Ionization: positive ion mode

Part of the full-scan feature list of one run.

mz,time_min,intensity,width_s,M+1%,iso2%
392.235,5.47,2.3e1,3,-,-
741.146,5.48,2.7e1,6,-,-
509.117,5.49,3.6e1,4,-,-
741.161,5.49,3.4e1,5,-,-
495.119,5.51,6.8e1,5,-,-
771.153,5.52,7.2e1,4,45,-
773.195,5.52,3.7e1,4,-,-
158.004,5.53,3.8e1,8,-,-
823.169,5.53,2.7e1,3,-,-
653.129,5.53,2.2e1,4,-,-
671.149,5.54,7.4e1,4,47,-
711.144,5.54,4.0e1,3,-,-
186.960,5.55,2.8e1,7,-,-
715.136,5.56,5.4e1,4,-,-
802.173,5.56,5.2e1,3,-,-
128.954,5.56,4.7e1,14,-,-
285.159,5.57,1.3e1,5,-,-
667.138,5.59,2.2e1,2,-,-
145.930,5.59,1.4e1,2,-,-
491.086,5.64,3.5e1,4,-,-
494.102,5.64,2.1e1,8,-,-
599.266,5.65,7.6e1,3,-,-
519.228,5.65,1.9e1,4,-,-
331.064,5.67,1.9e1,5,-,-
139.991,5.67,1.6e1,6,-,-
158.006,5.67,3.6e1,3,-,-
429.100,5.67,2.6e1,3,-,-
551.109,5.67,2.3e1,4,-,-
111.988,5.67,2.3e1,4,-,-
110.022,5.69,1.5e1,21,-,-
739.147,5.70,2.5e1,3,-,-
741.149,5.71,3.7e1,5,-,-
431.161,5.71,3.1e1,3,-,-
671.141,5.71,2.5e1,3,-,-
773.193,5.72,7.6e1,5,-,-
711.145,5.72,4.7e1,2,-,-
285.159,5.74,3.7e1,4,-,-
680.156,5.74,1.4e1,3,-,-
158.002,5.75,3.5e1,4,-,-
169.975,5.76,1.4e1,6,-,-
330.060,5.77,2.1e1,4,-,-
1212.772,5.77,1.7e1,4,-,-
331.070,5.78,6.5e1,5,-,-
451.225,5.78,3.2e1,5,-,-
817.147,5.79,2.0e1,3,-,-
112.018,5.79,1.9e1,4,-,-
115.970,5.80,2.0e1,6,-,-
745.143,5.81,2.4e1,4,-,-
468.204,5.82,2.2e1,4,-,-
873.886,5.84,1.3e1,4,-,-
219.100,5.84,5.5e1,5,-,-
154.986,5.84,1.7e1,3,-,-
1486.794,5.84,1.3e1,4,-,-
112.021,5.85,2.3e1,4,-,-
141.960,5.86,4.4e1,7,-,-
226.063,5.87,2.0e1,2,-,-
278.973,5.89,1.5e1,4,-,-
329.971,5.89,6.8e1,2,-,-
139.040,5.90,7.7e1,4,-,-
121.032,5.90,3.4e1,4,-,-
233.978,5.90,3.2e1,3,-,-
237.955,5.91,5.4e1,5,-,-
831.160,5.91,5.1e1,4,-,-
341.119,5.92,3.6e1,4,-,-
358.126,5.93,5.1e1,3,-,-
1461.678,5.94,5.5e1,3,-,-
128.955,5.94,5.1e1,27,-,-
527.118,5.94,4.1e1,3,-,-
111.984,5.94,2.1e1,6,-,-
169.979,5.94,1.6e1,4,-,-
100.517,5.94,1.4e1,4,-,-
689.153,5.95,3.6e1,5,-,-
659.151,5.95,3.6e1,4,-,-
1310.164,5.95,2.2e1,3,-,-
115.968,5.95,2.0e1,6,-,-
367.085,5.95,4.3e1,3,-,-
112.018,5.96,2.1e1,5,-,-
741.157,5.97,2.3e1,4,-,-
687.138,5.99,3.3e1,4,-,-
112.961,6.00,1.4e1,6,-,-
141.961,6.00,3.1e1,7,-,-
158.002,6.01,3.1e1,20,-,-
186.955,6.02,3.1e1,4,-,-
154.994,6.02,1.5e1,6,-,-
112.024,6.03,2.0e1,6,-,-
469.083,6.05,7.4e1,4,-,-
775.149,6.05,6.7e1,5,-,-
681.138,6.06,2.6e1,4,-,-
1123.000,6.07,2.0e1,6,-,-
331.070,6.09,5.7e1,6,-,-
827.217,6.09,3.5e1,3,-,-
761.138,6.10,2.9e1,5,-,-
493.112,6.10,2.0e1,4,-,-
330.058,6.10,1.3e1,4,-,-
671.152,6.11,7.5e1,4,35,-
509.124,6.11,1.8e1,4,-,-
186.956,6.12,3.5e1,7,-,-
112.020,6.12,2.0e1,5,-,-
112.960,6.13,1.5e1,8,-,-
169.978,6.13,1.5e1,3,-,-
